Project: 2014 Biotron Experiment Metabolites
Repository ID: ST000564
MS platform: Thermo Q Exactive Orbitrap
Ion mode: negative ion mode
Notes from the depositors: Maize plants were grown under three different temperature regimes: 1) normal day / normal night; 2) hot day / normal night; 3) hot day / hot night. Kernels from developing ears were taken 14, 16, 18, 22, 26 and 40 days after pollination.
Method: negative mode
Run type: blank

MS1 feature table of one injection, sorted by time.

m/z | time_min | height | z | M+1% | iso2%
112.9595 | 12.50 | 1.9e4 | - | - | -
285.2068 | 12.50 | 1.2e5 | - | - | -
75.0080 | 12.50 | 5.6e4 | - | - | -
353.1946 | 12.51 | 2.3e4 | - | - | -
142.9816 | 12.52 | 4.7e4 | - | - | -
277.1809 | 12.52 | 3.2e4 | - | - | -
301.2379 | 12.52 | 2.6e4 | - | - | -
91.0213 | 12.52 | 1.5e4 | - | - | -
281.0621 | 12.53 | 5.3e4 | - | - | -
286.2100 | 12.53 | 1.9e4 | - | - | -
287.2229 | 12.53 | 1.1e5 | 1 | 23 | -
112.9604 | 12.53 | 2.2e4 | - | - | -
115.0034 | 12.53 | 1.5e4 | - | - | -
355.2099 | 12.54 | 2.6e4 | - | - | -
112.9724 | 12.55 | 6.3e4 | - | - | -
75.0080 | 12.55 | 5.6e4 | - | - | -
142.9815 | 12.55 | 4.8e4 | - | - | -
90.9936 | 12.55 | 4.8e4 | - | - | -
346.9941 | 12.55 | 3.3e4 | - | - | -
316.2573 | 12.56 | 2.3e4 | - | - | -
358.2598 | 12.57 | 3.5e4 | - | - | -
291.1715 | 12.57 | 2.9e4 | - | - | -
383.2411 | 12.58 | 2.3e4 | - | - | -
112.9601 | 12.58 | 2.1e4 | - | - | -
224.1655 | 12.58 | 1.6e4 | - | - | -
87.0082 | 12.59 | 1.5e5 | - | - | -
314.9881 | 12.59 | 2.5e4 | - | - | -
191.9318 | 12.59 | 1.7e4 | - | - | -
144.9431 | 12.59 | 1.6e4 | - | - | -
134.0361 | 12.59 | 1.7e4 | - | - | -
157.0504 | 12.59 | 1.5e4 | - | - | -
89.0240 | 12.60 | 1.3e5 | - | - | -
98.9554 | 12.60 | 6.6e4 | - | - | -
271.1914 | 12.61 | 3.7e4 | - | - | -
125.0242 | 12.61 | 1.9e4 | - | - | -
120.0201 | 12.61 | 1.6e4 | - | - | -
144.9234 | 12.62 | 1.2e5 | - | - | -
481.0417 | 12.62 | 4.4e4 | 1 | 29 | -
377.1584 | 12.62 | 3.7e4 | 1 | 26 | -
116.0350 | 12.62 | 1.7e4 | - | - | -
327.2178 | 12.62 | 8.1e4 | 1 | 23 | -
245.1756 | 12.62 | 2.5e4 | - | - | -
201.1493 | 12.63 | 2.7e4 | - | - | -
395.2049 | 12.63 | 2.1e4 | - | - | -
356.2439 | 12.63 | 1.6e4 | - | - | -
94.9945 | 12.63 | 1.5e4 | - | - | -
452.9223 | 12.64 | 1.3e5 | - | - | -
113.0114 | 12.64 | 1.7e4 | - | - | -
142.9816 | 12.65 | 5.1e4 | - | - | -
241.1443 | 12.66 | 2.6e4 | - | - | -
249.1493 | 12.66 | 5.7e4 | 1 | 17 | -
413.1428 | 12.67 | 1.7e4 | - | - | -
142.9816 | 12.68 | 5.2e4 | - | - | -
91.0265 | 12.68 | 3.4e4 | - | - | -
301.2378 | 12.68 | 1.8e4 | - | - | -
128.9597 | 12.69 | 4.4e4 | - | - | -
90.9850 | 12.70 | 1.6e4 | - | - | -
96.9597 | 12.70 | 1.4e5 | - | - | -
75.0080 | 12.70 | 6.3e4 | - | - | -
312.2262 | 12.70 | 2.1e4 | - | - | -
285.2068 | 12.71 | 1.1e5 | 1 | 21 | -
353.1944 | 12.71 | 2.0e4 | - | - | -
110.0359 | 12.71 | 2.0e4 | - | - | -
415.3170 | 12.71 | 1.8e4 | - | - | -
375.1034 | 12.72 | 2.4e4 | - | - | -
197.9629 | 12.72 | 4.7e4 | - | - | -
195.1388 | 12.72 | 3.1e4 | - | - | -
307.1159 | 12.73 | 8.9e4 | 1 | 16 | -
129.0194 | 12.73 | 2.8e4 | - | - | -
99.9254 | 12.73 | 1.5e4 | - | - | -
112.9724 | 12.74 | 7.4e4 | - | - | -
137.0061 | 12.74 | 2.7e4 | - | - | -
588.8965 | 12.75 | 3.6e4 | - | - | -
96.9597 | 12.75 | 1.4e5 | - | - | -
111.0199 | 12.75 | 1.2e5 | 1 | 7 | -
296.9814 | 12.75 | 1.5e4 | - | - | -
140.9861 | 12.76 | 1.3e5 | - | - | -
193.0868 | 12.76 | 2.2e4 | - | - | -
89.0240 | 12.76 | 1.3e5 | - | - | -
358.2597 | 12.76 | 1.9e4 | - | - | -
215.1651 | 12.77 | 4.4e4 | 1 | 21 | -
401.1549 | 12.77 | 2.2e4 | - | - | -
379.1731 | 12.79 | 3.3e4 | 1 | 14 | -
239.1649 | 12.79 | 1.8e4 | - | - | -
165.0192 | 12.79 | 1.7e4 | - | - | -
112.9595 | 12.79 | 2.3e4 | - | - | -
469.1098 | 12.80 | 3.9e4 | - | - | -
346.9939 | 12.80 | 2.8e4 | - | - | -
401.1224 | 12.80 | 1.1e5 | 1 | 18 | -
297.1527 | 12.80 | 5.9e4 | - | - | -
405.1055 | 12.80 | 2.2e4 | - | - | -
119.0249 | 12.80 | 1.8e4 | - | - | -
337.1188 | 12.82 | 5.1e4 | - | - | -
112.9542 | 12.82 | 4.3e4 | - | - | -
197.1182 | 12.82 | 3.3e4 | - | - | -
90.9805 | 12.82 | 3.2e4 | - | - | -
537.0974 | 12.82 | 1.6e4 | - | - | -
122.9756 | 12.82 | 1.5e4 | - | - | -
139.0148 | 12.82 | 1.9e4 | - | - | -
191.9318 | 12.82 | 1.6e4 | - | - | -
323.1062 | 12.83 | 2.0e4 | - | - | -
113.0183 | 12.84 | 2.6e4 | - | - | -
91.0273 | 12.84 | 1.8e4 | - | - | -
126.0196 | 12.85 | 1.7e4 | - | - | -
98.9554 | 12.85 | 6.6e4 | - | - | -
145.9235 | 12.85 | 1.9e4 | - | - | -
218.9635 | 12.85 | 1.7e4 | - | - | -
388.3072 | 12.86 | 2.7e4 | - | - | -
351.1338 | 12.86 | 2.5e4 | - | - | -
127.0399 | 12.86 | 1.5e4 | - | - | -
287.2230 | 12.86 | 6.6e4 | - | - | -
497.1385 | 12.86 | 5.1e4 | 1 | 27 | -
271.1916 | 12.86 | 3.4e4 | - | - | -
565.1242 | 12.86 | 1.8e4 | - | - | -
429.1496 | 12.87 | 1.4e5 | 1 | 22 | -
96.9597 | 12.87 | 1.4e5 | - | - | -
89.0240 | 12.87 | 1.3e5 | - | - | -
355.2101 | 12.87 | 2.0e4 | - | - | -
140.9861 | 12.88 | 1.3e5 | - | - | -
113.0169 | 12.88 | 4.1e4 | - | - | -
91.0259 | 12.88 | 3.1e4 | - | - | -
423.1338 | 12.88 | 1.7e4 | - | - | -
329.1522 | 12.89 | 2.1e4 | - | - | -
96.9597 | 12.90 | 1.4e5 | - | - | -
270.1345 | 12.90 | 8.8e4 | - | - | -
451.2288 | 12.90 | 5.2e4 | 1 | 27 | -
283.1914 | 12.91 | 1.9e4 | - | - | -
519.2162 | 12.91 | 1.6e4 | - | - | -
286.2104 | 12.91 | 1.5e4 | - | - | -
833.6044 | 12.92 | 2.6e4 | 1 | 18 | -
255.1235 | 12.92 | 2.2e4 | - | - | -
94.9945 | 12.92 | 1.8e4 | - | - | -
321.2104 | 12.92 | 1.6e4 | - | - | -
96.9597 | 12.92 | 1.4e5 | - | - | -
75.0080 | 12.92 | 6.0e4 | - | - | -
113.0102 | 12.92 | 2.5e4 | - | - | -
313.0783 | 12.92 | 2.0e4 | - | - | -
123.0087 | 12.92 | 1.8e4 | - | - | -
305.1758 | 12.93 | 2.2e4 | - | - | -
90.9846 | 12.93 | 1.9e4 | - | - | -
379.2094 | 12.94 | 3.3e4 | - | - | -
112.9603 | 12.94 | 2.2e4 | - | - | -
430.9726 | 12.94 | 5.3e4 | - | - | -
301.2378 | 12.94 | 3.0e4 | - | - | -
91.0217 | 12.94 | 1.6e4 | - | - | -
358.2598 | 12.95 | 5.8e4 | - | - | -
113.0114 | 12.95 | 2.3e4 | - | - | -
353.1945 | 12.95 | 1.8e4 | - | - | -
171.0661 | 12.95 | 1.7e4 | - | - | -
99.9254 | 12.96 | 2.0e4 | - | - | -
562.9570 | 12.97 | 1.9e4 | - | - | -
132.9917 | 12.97 | 1.7e4 | - | - | -
238.0716 | 12.97 | 2.3e4 | - | - | -
214.0508 | 12.98 | 5.6e4 | 1 | 10 | -
140.9861 | 12.99 | 1.3e5 | - | - | -
143.0348 | 13.00 | 1.9e4 | - | - | -
134.0360 | 13.00 | 1.8e4 | - | - | -
75.0080 | 13.00 | 5.6e4 | - | - | -
476.2778 | 13.00 | 2.1e4 | - | - | -
249.1494 | 13.02 | 5.6e4 | 1 | 24 | -
388.3069 | 13.02 | 1.6e4 | - | - | -
90.9806 | 13.02 | 2.9e4 | - | - | -
231.1390 | 13.02 | 2.0e4 | - | - | -
656.8852 | 13.02 | 1.7e4 | - | - | -
96.9597 | 13.03 | 1.4e5 | - | - | -
112.9543 | 13.03 | 4.2e4 | - | - | -
278.1475 | 13.03 | 1.8e4 | - | - | -
249.1130 | 13.04 | 3.0e4 | - | - | -
277.1437 | 13.05 | 7.6e4 | - | - | -
211.1336 | 13.05 | 1.6e4 | - | - | -
144.9234 | 13.06 | 1.3e5 | - | - | -
96.9597 | 13.07 | 1.4e5 | - | - | -
140.9861 | 13.07 | 1.2e5 | - | - | -
451.2286 | 13.07 | 7.0e4 | - | - | -
519.2161 | 13.07 | 2.1e4 | - | - | -
263.1649 | 13.08 | 9.1e4 | 1 | 17 | -
179.1075 | 13.08 | 2.8e4 | - | - | -
261.1130 | 13.08 | 1.7e4 | - | - | -
176.9358 | 13.08 | 1.5e4 | - | - | -
351.2305 | 13.09 | 1.9e4 | - | - | -
305.0222 | 13.09 | 1.6e4 | - | - | -
208.0614 | 13.09 | 1.6e4 | - | - | -
303.0262 | 13.09 | 2.7e4 | - | - | -
363.1427 | 13.09 | 2.5e4 | - | - | -
452.2328 | 13.09 | 1.8e4 | - | - | -
505.1508 | 13.10 | 3.9e4 | - | - | -
321.1737 | 13.10 | 1.5e4 | - | - | -
295.1550 | 13.10 | 9.2e4 | 1 | 22 | -
96.9597 | 13.11 | 1.4e5 | - | - | -
301.2380 | 13.11 | 2.2e4 | - | - | -
193.9069 | 13.12 | 1.8e4 | - | - | -
140.9861 | 13.13 | 1.4e5 | - | - | -
279.1633 | 13.13 | 2.4e4 | - | - | -
87.0082 | 13.13 | 1.4e5 | - | - | -
75.0080 | 13.14 | 6.2e4 | - | - | -
123.0563 | 13.14 | 1.7e4 | - | - | -
110.0106 | 13.16 | 1.5e4 | - | - | -
396.9905 | 13.17 | 3.0e4 | - | - | -
820.5286 | 13.17 | 2.8e4 | - | - | -
89.0240 | 13.17 | 1.4e5 | - | - | -
318.9521 | 13.18 | 1.9e4 | - | - | -
821.5376 | 13.20 | 2.6e4 | - | - | -
140.9861 | 13.20 | 1.3e5 | - | - | -
146.9610 | 13.20 | 4.3e4 | - | - | -
314.2414 | 13.20 | 3.2e4 | 1 | 19 | -
564.3308 | 13.20 | 2.8e4 | 1 | 31 | -
229.9972 | 13.20 | 1.8e4 | - | - | -
91.0214 | 13.20 | 1.7e4 | - | - | -
219.0659 | 13.20 | 1.5e4 | - | - | -
227.0772 | 13.21 | 1.6e4 | - | - | -
381.2259 | 13.22 | 2.4e4 | - | - | -
377.1607 | 13.23 | 8.8e4 | 1 | 19 | -
113.0106 | 13.23 | 2.2e4 | - | - | -
445.1488 | 13.23 | 2.7e4 | - | - | -
283.1914 | 13.24 | 1.9e4 | - | - | -
429.1496 | 13.25 | 2.6e4 | - | - | -
339.1807 | 13.25 | 1.6e4 | - | - | -
96.9597 | 13.25 | 1.3e5 | - | - | -
361.1636 | 13.26 | 6.8e4 | 1 | 24 | -
250.9760 | 13.26 | 1.6e4 | - | - | -
100.9333 | 13.26 | 8.5e4 | - | - | -
199.1338 | 13.27 | 1.6e4 | - | - | -
285.2068 | 13.28 | 6.5e4 | - | - | -
112.9615 | 13.28 | 1.5e4 | - | - | -
266.1028 | 13.28 | 1.3e5 | 1 | 19 | -
292.0799 | 13.28 | 2.1e4 | - | - | -
334.0909 | 13.29 | 2.0e4 | - | - | -
89.0240 | 13.30 | 1.3e5 | - | - | -
819.5271 | 13.30 | 5.8e4 | - | - | -
275.1688 | 13.31 | 2.4e4 | - | - | -
483.2731 | 13.31 | 1.7e4 | - | - | -
112.9546 | 13.32 | 3.9e4 | - | - | -
223.1340 | 13.32 | 2.2e4 | - | - | -
371.2438 | 13.32 | 2.1e4 | - | - | -
111.0199 | 13.34 | 1.4e5 | 1 | 4 | -
112.9606 | 13.34 | 2.2e4 | - | - | -
345.1682 | 13.35 | 1.9e4 | - | - | -
813.4901 | 13.35 | 1.8e4 | - | - | -
279.1634 | 13.35 | 9.7e4 | 1 | 15 | -
98.9553 | 13.35 | 7.5e4 | - | - | -
277.1807 | 13.35 | 5.0e4 | 1 | 22 | -
413.1555 | 13.36 | 4.5e4 | - | - | -
253.1806 | 13.36 | 1.8e4 | - | - | -
356.2438 | 13.37 | 3.0e4 | 1 | 19 | -
215.1651 | 13.37 | 1.5e4 | - | - | -
91.0043 | 13.38 | 1.4e5 | - | - | -
379.1553 | 13.38 | 2.3e4 | - | - | -
264.9343 | 13.38 | 1.8e4 | - | - | -
489.1741 | 13.38 | 1.7e4 | - | - | -
140.9861 | 13.38 | 1.4e5 | - | - | -
89.0240 | 13.38 | 1.2e5 | - | - | -
381.2258 | 13.38 | 4.5e4 | 1 | 27 | -
314.2413 | 13.38 | 4.5e4 | - | - | -
239.0670 | 13.38 | 3.1e4 | - | - | -
421.1878 | 13.39 | 5.4e4 | 1 | 26 | -
112.9534 | 13.39 | 4.3e4 | - | - | -
229.1810 | 13.39 | 2.4e4 | - | - | -
112.9596 | 13.39 | 2.3e4 | - | - | -
449.2127 | 13.39 | 1.5e4 | - | - | -
87.0082 | 13.40 | 1.3e5 | - | - | -
389.1722 | 13.40 | 5.1e4 | 1 | 23 | -
91.0125 | 13.40 | 4.7e4 | - | - | -
308.0753 | 13.40 | 5.3e4 | - | - | -
195.0788 | 13.40 | 2.1e4 | - | - | -
123.0087 | 13.40 | 1.7e4 | - | - | -
119.9469 | 13.40 | 1.5e4 | - | - | -
262.0690 | 13.41 | 4.1e4 | - | - | -
126.0196 | 13.41 | 1.5e4 | - | - | -
96.9597 | 13.42 | 1.2e5 | - | - | -
271.2275 | 13.42 | 3.3e4 | - | - | -
90.9800 | 13.42 | 3.3e4 | - | - | -
129.0556 | 13.42 | 1.5e4 | - | - | -
173.0817 | 13.42 | 1.5e4 | - | - | -
139.0148 | 13.43 | 1.8e4 | - | - | -
187.9416 | 13.43 | 1.8e4 | - | - | -
94.9945 | 13.44 | 1.8e4 | - | - | -
140.9861 | 13.45 | 1.4e5 | - | - | -
248.0786 | 13.45 | 1.5e4 | - | - | -
78.9584 | 13.45 | 1.8e4 | - | - | -
465.2137 | 13.46 | 2.2e4 | 1 | 44 | -
87.0082 | 13.47 | 1.3e5 | - | - | -
98.9553 | 13.47 | 6.7e4 | - | - | -
211.1335 | 13.47 | 3.1e4 | - | - | -
376.9035 | 13.47 | 1.5e4 | - | - | -
96.9597 | 13.48 | 1.3e5 | - | - | -
421.2267 | 13.49 | 2.9e4 | - | - | -
300.9318 | 13.49 | 1.7e4 | - | - | -
146.9658 | 13.50 | 2.6e4 | - | - | -
441.2526 | 13.51 | 8.9e4 | 1 | 27 | -
138.0309 | 13.52 | 1.6e4 | - | - | -
113.0112 | 13.52 | 2.1e4 | - | - | -
115.9204 | 13.53 | 4.5e4 | - | - | -
485.2784 | 13.54 | 3.8e4 | 1 | 33 | -
116.0350 | 13.54 | 1.6e4 | - | - | -
300.1239 | 13.55 | 3.7e4 | - | - | -
529.3045 | 13.55 | 2.0e4 | - | - | -
142.9816 | 13.56 | 7.9e4 | - | - | -
299.2222 | 13.56 | 2.1e4 | - | - | -
446.9882 | 13.56 | 1.7e4 | - | - | -
183.9916 | 13.57 | 3.5e4 | - | - | -
501.1738 | 13.58 | 1.5e4 | - | - | -
545.9697 | 13.59 | 2.6e4 | - | - | -
165.0192 | 13.59 | 2.0e4 | - | - | -
89.0240 | 13.60 | 1.4e5 | - | - | -
90.9937 | 13.60 | 4.4e4 | - | - | -
112.9601 | 13.60 | 2.1e4 | - | - | -
533.1820 | 13.60 | 1.7e4 | - | - | -
90.9848 | 13.60 | 1.5e4 | - | - | -
112.9542 | 13.61 | 4.4e4 | - | - | -
269.2115 | 13.62 | 8.4e4 | 1 | 14 | -
283.1913 | 13.62 | 2.9e4 | - | - | -
275.1655 | 13.62 | 1.8e4 | - | - | -
134.0471 | 13.63 | 2.2e4 | - | - | -
416.3381 | 13.63 | 3.0e4 | 1 | 37 | -
480.9696 | 13.63 | 2.7e4 | - | - | -
140.9861 | 13.64 | 1.5e5 | - | - | -
100.9606 | 13.64 | 4.9e4 | - | - | -
135.0199 | 13.64 | 1.6e4 | - | - | -
310.2100 | 13.65 | 2.0e4 | - | - | -
426.9232 | 13.65 | 1.7e4 | - | - | -
413.1194 | 13.65 | 3.5e4 | - | - | -
446.9882 | 13.65 | 1.8e4 | - | - | -
433.2362 | 13.66 | 1.6e4 | - | - | -
405.0622 | 13.66 | 1.6e4 | - | - | -
345.1316 | 13.66 | 1.2e5 | 1 | 20 | -
295.2271 | 13.66 | 3.2e4 | - | - | -
343.2850 | 13.66 | 2.5e4 | 1 | 21 | -
113.0110 | 13.66 | 1.6e4 | - | - | -
309.2067 | 13.67 | 1.1e5 | - | - | -
267.1962 | 13.67 | 1.8e4 | - | - | -
377.1944 | 13.68 | 2.0e4 | - | - | -
171.9470 | 13.68 | 1.9e4 | - | - | -
327.1963 | 13.68 | 7.8e4 | 1 | 21 | -
160.9352 | 13.68 | 3.3e4 | - | - | -
818.5177 | 13.68 | 1.6e4 | - | - | -
126.9050 | 13.69 | 4.5e4 | - | - | -
190.0156 | 13.69 | 2.8e4 | - | - | -
142.9816 | 13.70 | 8.8e4 | - | - | -
239.0671 | 13.72 | 1.5e4 | - | - | -
247.1335 | 13.72 | 7.2e4 | 1 | 19 | -
113.0177 | 13.72 | 4.0e4 | - | - | -
271.2275 | 13.73 | 2.3e4 | - | - | -
298.2464 | 13.73 | 1.8e4 | - | - | -
112.9599 | 13.74 | 2.0e4 | - | - | -
259.0354 | 13.75 | 7.6e4 | 1 | 14 | -
817.5144 | 13.75 | 3.3e4 | - | - | -
144.9234 | 13.75 | 1.3e5 | - | - | -
287.2229 | 13.75 | 1.7e4 | - | - | -
140.9861 | 13.76 | 1.4e5 | - | - | -
111.0069 | 13.77 | 5.1e4 | - | - | -
323.1897 | 13.77 | 4.4e4 | 1 | 12 | -
98.9553 | 13.78 | 7.7e4 | - | - | -
89.0240 | 13.78 | 1.4e5 | - | - | -
256.0980 | 13.78 | 4.4e4 | - | - | -
113.0117 | 13.78 | 1.8e4 | - | - | -
254.0435 | 13.80 | 1.8e4 | - | - | -
449.2130 | 13.80 | 1.6e4 | - | - | -
218.9634 | 13.81 | 1.7e4 | - | - | -
381.2258 | 13.82 | 5.0e4 | 1 | 33 | -
112.9532 | 13.82 | 3.8e4 | - | - | -
142.9815 | 13.82 | 8.9e4 | - | - | -
140.9861 | 13.83 | 1.5e5 | - | - | -
144.9771 | 13.83 | 4.4e4 | - | - | -
96.9597 | 13.83 | 1.0e5 | - | - | -
112.9545 | 13.83 | 3.4e4 | - | - | -
129.0194 | 13.83 | 3.1e4 | - | - | -
91.0127 | 13.84 | 4.3e4 | - | - | -
113.0109 | 13.84 | 1.8e4 | - | - | -
962.5360 | 13.84 | 1.7e4 | - | - | -
98.9553 | 13.85 | 8.5e4 | - | - | -
100.9606 | 13.85 | 4.9e4 | - | - | -
416.3382 | 13.85 | 2.0e4 | - | - | -
299.2223 | 13.86 | 2.0e4 | - | - | -
124.0514 | 13.86 | 1.5e4 | - | - | -
364.0330 | 13.86 | 1.8e4 | - | - | -
72.9924 | 13.87 | 1.6e4 | - | - | -
399.0068 | 13.88 | 6.3e4 | 1 | 20 | -
393.1714 | 13.88 | 3.2e4 | - | - | -
343.0244 | 13.88 | 2.7e4 | - | - | -
110.0245 | 13.88 | 1.9e4 | - | - | -
142.9815 | 13.88 | 9.1e4 | - | - | -
363.0311 | 13.88 | 8.7e4 | - | - | -
365.2305 | 13.88 | 2.4e4 | - | - | -
100.9333 | 13.89 | 8.2e4 | - | - | -
426.0262 | 13.89 | 2.9e4 | - | - | -
271.2275 | 13.89 | 2.3e4 | - | - | -
401.0043 | 13.89 | 2.4e4 | - | - | -
96.9597 | 13.90 | 9.4e4 | - | - | -
222.0771 | 13.90 | 7.3e4 | - | - | -
285.2068 | 13.90 | 3.5e4 | - | - | -
412.0356 | 13.90 | 3.1e4 | - | - | -
429.1537 | 13.91 | 5.7e4 | - | - | -
326.1874 | 13.91 | 4.8e4 | - | - | -
367.2158 | 13.91 | 3.4e4 | 1 | 37 | -
485.1785 | 13.92 | 3.9e4 | - | - | -
113.0166 | 13.92 | 3.8e4 | - | - | -
367.2848 | 13.92 | 1.8e4 | - | - | -
453.0627 | 13.92 | 1.6e4 | - | - | -
497.1409 | 13.92 | 2.3e4 | - | - | -
296.1780 | 13.92 | 1.9e4 | - | - | -
